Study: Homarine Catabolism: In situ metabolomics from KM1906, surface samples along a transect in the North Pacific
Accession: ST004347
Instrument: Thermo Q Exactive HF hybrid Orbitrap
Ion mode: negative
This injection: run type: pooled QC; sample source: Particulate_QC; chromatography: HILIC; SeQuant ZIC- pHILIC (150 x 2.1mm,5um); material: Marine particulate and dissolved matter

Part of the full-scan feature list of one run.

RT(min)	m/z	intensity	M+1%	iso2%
11.16	118.050	1.8e5	-	-
11.16	78.958	1.7e5	-	-
11.16	294.069	1.5e5	-	-
11.16	143.034	1.3e5	-	-
11.16	313.113	1.1e5	-	-
11.16	241.012	1.1e5	-	-
11.16	113.034	1.0e5	-	-
11.16	114.018	8.3e4	-	-
11.16	402.164	7.8e4	-	-
11.16	273.008	6.7e4	-	-
11.16	269.114	6.6e4	-	-
11.19	205.017	9.8e4	-	-
11.19	226.048	9.5e4	-	-
11.19	99.008	5.5e4	-	-
11.20	287.125	2.8e5	-	-
11.20	129.055	1.3e5	-	-
11.20	138.032	1.1e5	-	-
11.20	193.035	1.1e5	-	-
11.20	189.040	9.8e4	-	-
11.20	88.003	6.8e4	-	-
11.20	325.184	6.8e4	-	-
11.22	132.867	1.6e5	-	-
11.22	187.024	1.2e5	-	-
11.22	353.097	1.0e5	-	-
11.22	293.176	7.3e4	-	-
11.23	242.176	6.6e4	-	-
11.23	185.010	5.7e4	-	-
11.25	214.970	6.4e4	-	-
11.28	83.024	3.2e5	-	-
11.28	110.035	7.3e4	-	-
11.28	107.024	6.2e4	-	-
11.28	99.044	6.1e4	-	-
11.28	229.002	5.4e4	-	-
11.29	61.115	1.4e5	-	-
11.29	211.278	1.2e5	-	-
11.29	212.876	1.1e5	-	-
11.29	259.013	9.4e4	-	-
11.29	95.024	5.7e4	-	-
11.31	379.083	7.4e4	-	-
11.31	136.936	6.1e4	-	-
11.32	114.935	7.3e4	-	-
11.34	233.019	1.2e5	-	-
11.34	125.899	1.1e5	-	-
11.34	174.889	9.9e4	-	-
11.34	290.906	7.8e4	-	-
11.34	239.140	7.5e4	-	-
11.35	364.889	3.5e5	-	-
11.35	61.017	2.2e5	-	-
11.35	78.966	2.1e5	-	-
11.35	212.235	1.0e5	-	-
11.35	227.057	9.6e4	-	-
11.35	61.036	6.7e4	-	-
11.35	283.637	6.2e4	-	-
11.37	287.911	2.7e5	-	-
11.37	233.924	2.7e5	-	-
11.37	259.041	2.0e5	-	-
11.37	227.049	8.8e4	-	-
11.37	325.184	8.2e4	-	-
11.37	130.040	6.9e4	-	-
11.38	68.024	5.2e4	-	-
11.40	174.954	4.0e5	-	-
11.40	166.054	3.4e5	-	-
11.40	122.966	1.3e5	-	-
11.40	196.028	7.4e4	-	-
11.40	206.163	5.9e4	-	-
11.40	127.039	5.2e4	-	-
11.41	143.107	2.8e5	-	-
11.41	123.901	2.3e5	-	-
11.41	278.000	1.3e5	-	-
11.41	235.121	6.9e4	-	-
11.43	346.056	3.8e5	-	-
11.43	373.023	1.8e5	-	-
11.43	143.070	9.0e4	-	-
11.43	156.954	8.7e4	-	-
11.43	161.993	7.4e4	-	-
11.43	201.076	7.1e4	-	-
11.43	442.866	6.5e4	-	-
11.45	214.080	4.0e5	-	-
11.45	429.019	8.1e4	-	-
11.45	123.993	5.5e4	-	-
11.46	228.932	1.1e5	-	-
11.46	350.044	9.9e4	-	-
11.46	184.937	7.5e4	-	-
11.48	286.070	1.6e5	-	-
11.48	366.886	1.4e5	-	-
11.48	112.998	8.2e4	-	-
11.48	99.044	7.8e4	-	-
11.48	293.891	7.2e4	-	-
11.48	212.240	7.0e4	-	-
11.49	194.939	3.0e5	-	-
11.49	162.959	1.6e5	-	-
11.49	61.017	1.5e5	-	-
11.49	234.932	1.0e5	-	-
11.49	188.939	9.9e4	-	-
11.49	93.017	7.3e4	-	-
11.49	300.904	6.5e4	-	-
11.49	227.201	6.1e4	-	-
11.51	292.891	3.2e5	-	-
11.51	132.056	2.5e5	-	-
11.51	147.029	2.4e5	-	-
